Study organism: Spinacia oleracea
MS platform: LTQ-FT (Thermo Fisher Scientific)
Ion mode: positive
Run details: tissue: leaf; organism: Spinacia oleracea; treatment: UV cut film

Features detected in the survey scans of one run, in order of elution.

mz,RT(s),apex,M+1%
451.164,1534,2.2e4,-
772.360,1535,1.4e4,-
394.899,1535,1.4e4,-
502.598,1535,1.4e4,-
539.596,1535,8.9e3,-
1119.667,1535,8.3e3,-
695.294,1537,1.8e4,33
266.233,1540,9.7e3,-
789.767,1542,1.6e4,-
309.998,1542,1.2e4,-
378.030,1542,8.2e3,-
551.854,1544,1.1e4,-
350.117,1546,2.9e4,-
614.259,1546,2.2e4,-
691.038,1546,2.2e4,-
469.354,1546,1.9e4,-
552.833,1546,1.9e4,-
1139.656,1546,1.9e4,-
789.754,1546,1.8e4,-
502.578,1546,1.4e4,-
921.373,1546,1.3e4,-
460.697,1546,1.2e4,-
1105.645,1546,1.2e4,-
368.559,1546,1.0e4,-
679.370,1547,1.3e4,-
1013.223,1549,1.7e4,-
1115.390,1549,1.1e4,-
382.030,1550,9.5e3,-
612.209,1550,8.8e3,-
1043.234,1552,8.0e3,-
614.293,1554,2.2e4,-
812.419,1554,1.5e4,-
460.723,1554,1.2e4,-
249.206,1554,9.2e3,-
691.048,1555,2.5e4,-
236.184,1555,2.5e4,-
1078.976,1555,2.1e4,105
839.337,1555,8.0e3,-
789.780,1557,2.4e4,-
552.842,1557,2.3e4,-
